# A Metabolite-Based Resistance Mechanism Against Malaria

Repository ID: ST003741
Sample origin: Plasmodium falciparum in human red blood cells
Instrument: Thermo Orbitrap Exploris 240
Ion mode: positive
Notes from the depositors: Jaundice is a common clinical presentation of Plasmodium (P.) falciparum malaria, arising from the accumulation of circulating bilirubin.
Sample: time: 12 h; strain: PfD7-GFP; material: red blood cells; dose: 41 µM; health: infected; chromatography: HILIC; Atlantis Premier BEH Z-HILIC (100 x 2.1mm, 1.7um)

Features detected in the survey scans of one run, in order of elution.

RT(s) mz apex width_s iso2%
46 463.3420 9.5e4 6 -
46 291.2526 8.7e4 6 -
46 584.4721 8.5e4 6 -
46 322.2947 7.0e4 7 -
46 377.3255 7.0e4 6 -
46 614.4824 6.2e4 8 -
46 536.3890 6.2e4 6 -
46 396.3312 6.1e4 6 -
46 484.3473 5.9e4 6 -
47 500.3785 4.0e5 6 -
47 171.1376 1.8e5 6 -
47 460.2686 1.4e5 5 -
47 208.0965 1.3e5 6 -
47 359.1595 1.1e5 6 -
47 558.4195 1.0e5 6 -
47 615.2438 1.0e5 10 -
47 661.1552 9.6e4 6 -
47 387.2020 9.4e4 5 -
47 440.3210 8.2e4 6 -
47 415.2107 7.8e4 5 -
47 343.1282 7.7e4 6 -
47 426.3056 6.6e4 8 -
47 678.1819 6.6e4 7 -
47 172.1693 6.4e4 6 -
47 373.1865 5.9e4 6 -
47 301.1541 5.8e4 6 -
48 254.1019 3.3e5 6 -
48 294.2270 3.1e5 6 -
48 547.2178 2.3e5 6 -
48 432.2373 2.2e5 6 -
48 277.2005 2.2e5 6 -
48 382.2793 1.4e5 6 -
48 178.0859 1.3e5 5 -
48 322.2583 1.3e5 5 -
48 387.1796 6.0e4 5 -
49 269.1281 2.9e5 6 -
49 392.2174 2.6e5 5 -
49 625.1775 1.9e5 8 59
49 369.1414 1.6e5 5 -
49 255.1124 1.6e5 8 -
49 404.2061 1.4e5 6 -
49 293.1955 1.2e5 6 -
49 271.1073 1.1e5 4 -
49 368.2636 8.3e4 6 -
49 310.2219 6.9e4 8 -
49 385.1153 6.1e4 6 -
49 389.1701 6.0e4 7 -
49 629.1730 5.9e4 7 -
50 665.2442 4.3e5 6 -
50 367.2684 3.5e5 6 -
50 375.1544 2.6e5 8 -
50 182.1536 2.3e5 4 -
50 240.0863 1.7e5 7 -
50 324.2376 1.1e5 6 -
50 214.1798 1.0e5 5 -
50 391.1857 8.6e4 6 -
50 302.1957 7.0e4 6 -
50 79.0415 6.4e4 7 -
50 405.2119 6.3e4 5 -
50 421.1964 6.1e4 6 -
50 274.1646 6.1e4 7 -
51 326.2532 5.4e5 5 -
51 184.0965 2.9e5 5 -
51 194.0808 2.3e5 8 -
51 152.0703 2.1e5 7 -
51 272.1125 1.8e5 6 -
51 249.1693 1.3e5 5 -
51 354.2845 1.2e5 5 -
51 438.2592 1.2e5 5 -
51 200.1642 1.0e5 6 -
51 331.2086 9.5e4 5 -
51 231.1587 6.8e4 4 -
52 345.1439 4.8e5 6 -
52 377.1701 4.3e5 6 -
52 244.1904 2.1e5 6 -
52 226.1798 1.7e5 6 -
52 256.2995 1.3e5 6 -
52 422.2281 1.0e5 6 -
52 760.5838 9.1e4 8 -
52 647.2338 6.9e4 6 -
52 407.1806 6.9e4 7 -
52 370.2793 6.2e4 6 -
53 316.1175 5.3e5 5 25
53 258.2787 5.2e5 6 -
53 378.2018 3.6e5 5 -
53 82.0649 3.4e5 8 -
53 273.1668 2.3e5 4 -
53 296.2426 2.3e5 4 -
53 116.1067 2.1e5 10 -
53 599.2490 1.9e5 6 -
53 471.1754 1.9e5 5 -
53 295.2111 1.4e5 4 -
53 408.2488 1.3e5 5 -
53 333.1802 1.2e5 5 -
53 330.1574 1.2e5 4 -
53 186.1485 9.0e4 5 -
53 624.1696 8.0e4 9 -
53 268.2115 7.8e4 5 -
53 356.2637 7.5e4 5 -
53 335.1960 6.7e4 4 -
53 230.1747 6.5e4 6 -
53 98.0982 6.4e4 4 -
53 758.5679 6.3e4 6 -
53 496.2072 6.1e4 6 -
53 391.1969 5.9e4 7 -
53 440.2386 5.8e4 5 -
54 331.1648 5.0e5 5 -
54 172.1329 4.2e5 8 -
54 224.0914 4.1e5 5 -
54 355.1258 3.3e5 6 -
54 647.2701 2.1e5 6 -
54 228.1227 1.5e5 5 -
54 371.0998 1.4e5 4 -
54 450.3569 1.1e5 4 -
54 385.1728 1.0e5 4 -
54 242.2839 9.6e4 6 -
54 270.2787 8.9e4 5 -
54 216.1590 8.1e4 5 -
54 285.1229 6.6e4 8 -
54 393.1651 3.7e5 4 -
54 421.1597 1.3e5 3 -
54 631.2752 1.2e5 4 -
54 528.2332 1.1e5 4 -
54 198.1485 1.1e5 6 -
54 240.1226 1.1e5 4 -
54 313.1178 7.5e4 5 -
54 237.1329 6.6e4 4 -
54 286.2736 6.3e4 5 -
54 480.1756 6.0e4 4 -
55 348.1628 5.7e5 4 -
55 386.3258 4.0e5 5 -
55 372.3101 3.8e5 4 -
55 398.3257 3.7e5 5 -
55 331.1283 3.6e5 6 -
55 298.1855 3.5e5 4 -
55 274.1282 2.7e5 4 -
55 402.3571 2.6e5 5 -
55 395.1806 2.4e5 6 -
55 228.2681 2.2e5 6 -
55 349.1388 2.0e5 7 -
55 244.1175 1.9e5 4 -
55 650.4378 1.7e5 4 -
55 512.2018 1.6e5 5 -
55 254.1594 1.4e5 6 -
55 154.0860 1.4e5 6 -
55 696.4360 1.4e5 4 -
55 401.2614 1.2e5 3 -
55 342.2116 9.0e4 4 -
55 183.1488 8.1e4 4 -
56 363.1544 5.6e5 5 -
56 564.3578 4.9e5 4 -
56 284.2062 4.8e5 4 -
56 258.0967 4.8e5 4 -
56 214.1070 3.5e5 4 -
56 170.1172 3.3e5 4 -
56 287.0803 3.2e5 8 -
56 608.3836 3.0e5 3 -
56 270.1907 3.0e5 3 -
56 703.5734 3.0e5 4 -
56 316.2111 3.0e5 3 -
56 391.1493 2.9e5 4 -
56 228.2318 2.7e5 3 -
56 326.2167 2.6e5 5 -
56 188.1277 2.6e5 4 -
56 253.1642 2.5e5 4 -
56 193.1431 2.5e5 3 -
56 223.1536 2.4e5 5 -
56 242.1019 2.3e5 7 -
56 381.1650 2.2e5 3 -
56 317.1488 2.2e5 3 -
56 122.0962 2.2e5 5 -
56 139.1227 2.1e5 4 -
56 267.1797 1.9e5 3 -
56 328.2324 1.9e5 6 -
56 675.5421 1.8e5 4 -
56 232.1180 1.5e5 4 -
56 562.3417 1.4e5 3 -
56 246.0967 1.2e5 3 -
56 274.2008 1.2e5 5 -
56 222.1484 1.2e5 4 -
56 377.1335 1.1e5 3 -
56 347.1230 1.1e5 4 -
56 606.3685 9.5e4 3 -
56 190.0859 8.5e4 4 -
56 701.5577 8.3e4 4 -
56 672.4071 8.1e4 4 -
56 650.3946 7.0e4 4 -
57 212.1488 5.3e5 4 -
57 76.0391 3.5e5 66 -
57 841.3328 3.4e5 3 -
57 186.9806 3.3e5 7 -
57 185.9830 3.3e5 6 -
57 246.1695 2.5e5 5 -
57 841.2773 2.5e5 5 -
57 757.4011 2.4e5 3 -
57 243.2790 2.4e5 3 -
57 298.0962 2.3e5 4 -
57 890.8229 2.2e5 4 -
57 184.1440 2.0e5 3 -
57 796.8944 1.9e5 4 -
57 125.1070 1.8e5 4 -
57 192.9758 1.7e5 3 -
57 181.9878 1.5e5 5 -
57 841.1100 1.5e5 4 -
57 890.5865 1.4e5 4 -
57 149.9524 1.2e5 3 -
57 182.9848 1.1e5 7 -
57 757.1492 1.0e5 5 -
57 560.2168 9.0e4 4 -
58 194.1172 4.9e5 9 -
58 841.2216 2.6e5 5 -
58 841.3885 2.6e5 4 -
58 890.7641 2.1e5 5 -
58 890.7047 2.1e5 3 -
58 100.1118 1.9e5 14 -
58 757.3510 1.7e5 4 -
58 167.0124 1.4e5 6 -
58 139.9876 7.9e4 7 -
58 130.0860 6.3e4 21 -
59 90.0911 1.0e5 20 -
59 131.1176 1.0e5 18 -
60 118.0860 2.4e5 19 -
60 97.0758 1.6e5 18 -
60 128.0704 6.0e4 18 -
62 284.1870 7.3e4 11 -
63 98.0962 5.1e5 9 -
63 240.1801 4.3e5 14 -
64 74.0599 1.4e5 28 -
64 85.0758 9.1e4 4 -
65 168.1227 1.2e5 10 -
66 194.1172 2.0e5 5 -
69 76.0392 2.7e5 5 -
69 240.1609 8.9e4 6 -
70 173.0781 5.3e5 10 -
70 168.1228 2.1e5 5 -
70 196.1540 1.6e5 8 -
70 189.0520 1.5e5 14 -
71 184.1693 8.9e4 10 -
71 299.0804 8.8e4 9 -
71 178.1223 8.4e4 25 -
73 157.0349 3.1e5 5 -
73 168.0652 2.0e5 16 -
75 139.1227 9.8e4 12 -
75 104.1067 6.7e4 31 -
77 375.3211 2.2e5 18 11
77 115.1227 1.2e5 13 -
79 438.3781 1.6e5 32 -
80 708.5101 3.3e5 13 14
80 287.1538 6.8e4 46 -
80 343.3312 6.7e4 17 -
81 364.3415 9.1e4 19 -
81 350.3259 7.0e4 155 -
82 144.9819 2.0e5 10 -
82 476.3058 1.0e5 15 -
82 146.9801 8.8e4 10 -
83 182.0808 4.8e5 10 -
83 111.0914 3.8e5 7 -
83 287.0802 1.8e5 16 -
83 432.2796 1.4e5 15 -
83 310.2219 8.2e4 6 -
83 352.2323 6.9e4 17 -
84 212.0914 4.7e5 4 -
84 344.2272 2.8e5 13 -
84 283.1747 2.8e5 6 -
84 198.0757 2.0e5 4 -
84 388.2535 1.8e5 10 -
84 328.2324 1.6e5 5 16
84 253.2635 1.2e5 16 -
84 393.1650 1.2e5 8 -
84 360.3619 7.8e4 26 -
85 170.1172 4.5e5 4 -
85 333.1439 3.6e5 4 -
85 188.1277 2.8e5 4 -
85 414.3571 2.4e5 3 -
85 210.1098 2.2e5 4 -
85 361.1388 2.1e5 4 -
85 315.1334 1.8e5 4 -
85 654.1312 1.5e5 5 -
85 228.2682 1.0e5 14 -
85 334.3372 1.0e5 19 -
85 372.3101 9.4e4 4 -
86 261.1304 2.3e5 4 -
86 167.1540 2.1e5 5 -
86 277.1043 1.8e5 4 -
86 214.2526 1.5e5 5 -
86 619.1621 1.2e5 6 -
86 690.1080 1.1e5 5 -
86 384.2950 7.9e4 233 -
86 328.2131 7.3e4 6 -
86 674.1341 7.2e4 5 -
87 468.3886 1.1e5 29 -
87 526.4304 1.0e5 41 -
87 182.1900 8.0e4 6 -
88 212.1489 2.3e5 5 -
88 233.0781 2.0e5 5 -
88 217.1043 1.9e5 5 -
88 284.1870 1.4e5 4 -
88 194.1171 8.0e4 6 -
88 89.0595 7.2e4 5 -
88 177.1118 6.8e4 5 -
89 424.3625 1.2e5 199 -
89 223.9432 8.6e4 7 -
89 144.0652 8.1e4 15 -
89 114.0659 2.7e5 98 -
90 394.3523 1.7e5 20 -
90 341.2428 1.3e5 7 -
90 408.3676 1.2e5 25 -
90 380.3365 1.2e5 154 -
90 570.4564 9.3e4 21 -
90 317.1490 6.5e4 4 -
90 827.2595 6.4e4 5 -
91 669.1778 3.2e5 10 36
91 661.2333 3.0e5 8 -
91 450.3206 2.7e5 4 -
91 706.2184 2.5e5 54 -
91 803.2960 2.2e5 7 -
91 90.0547 1.7e5 38 -
91 301.9570 1.7e5 8 -
91 452.3937 1.3e5 17 -
91 512.4147 1.0e5 85 -
91 73.0227 1.0e5 4 -
91 496.4197 7.9e4 30 -
92 76.0391 4.5e5 15 -
92 186.2212 4.4e5 8 -
92 68.6873 4.0e5 6 -
92 68.2426 3.6e5 6 -
92 655.2068 3.2e5 6 -
92 154.0451 3.1e5 6 -
92 675.2117 2.7e5 14 -
92 779.1325 1.3e5 5 -
92 698.0898 1.3e5 5 -
92 720.2336 1.2e5 22 -
92 154.2958 1.2e5 8 -
92 154.0429 1.1e5 5 -
92 309.2266 9.6e4 152 -
92 632.1691 9.4e4 23 -
92 556.4408 8.6e4 24 -
92 173.5481 6.8e4 5 -
92 244.1903 5.9e4 10 -
93 77.2441 5.5e5 6 -
93 61.0104 4.9e5 3 -
93 168.1227 3.0e5 3 -
93 77.1318 2.5e5 6 -
93 482.4043 1.5e5 228 -
93 660.1656 1.1e5 9 -
93 420.3311 8.3e4 20 -
94 466.3280 5.6e5 3 -
94 529.3984 5.1e5 3 -
94 496.3386 4.8e5 4 -
94 524.3699 4.5e5 4 -
94 120.0475 4.3e5 5 -
94 202.1800 3.3e5 4 -
94 480.3438 2.5e5 3 -
94 137.0454 1.7e5 6 -
94 62.0185 1.5e5 6 -
94 130.0860 1.2e5 8 -
94 336.3103 1.1e5 91 -
94 379.1491 1.0e5 7 -
95 452.3123 1.6e5 4 -
95 260.1852 1.1e5 6 -
95 468.3436 9.0e4 3 -
95 707.2210 8.8e4 60 -
96 184.1692 4.9e5 4 -
96 128.1431 1.3e5 4 -
96 226.1798 6.7e4 18 -
98 617.1452 1.6e5 36 -
99 146.1537 1.5e5 4 -
99 154.0451 1.2e5 35 -
99 85.0758 7.1e4 7 -
99 617.2213 6.8e4 17 -
100 139.0500 3.7e5 5 -
100 617.2117 1.6e5 38 -
100 217.1543 1.5e5 3 -
100 244.1903 7.8e4 7 -
101 617.2045 1.7e5 20 -
101 84.0805 1.7e5 21 -
101 682.1675 1.0e5 20 -
101 334.2218 8.4e4 7 -
101 121.0394 6.2e4 4 -
101 698.1416 6.0e4 15 -
101 616.2270 1.2e5 34 -
101 223.1073 1.1e5 5 -
102 163.0420 5.4e5 5 -
102 221.1209 1.6e5 8 -
102 321.0622 1.3e5 5 -
102 343.1175 7.9e4 5 -
102 337.0362 7.7e4 4 -
103 145.0315 6.8e4 4 -
104 674.2165 6.5e4 39 -
105 102.1275 3.2e5 10 -
105 835.2853 3.1e5 10 16
105 184.9851 2.8e5 19 -
105 143.0812 7.4e4 6 -
106 83.0601 2.8e5 36 -
107 88.1118 7.3e4 8 -
108 79.0194 4.4e5 4 -
108 76.0391 3.5e5 23 -
108 617.1356 6.1e4 15 -
108 476.3058 6.0e4 220 -
109 168.0604 8.7e4 11 -
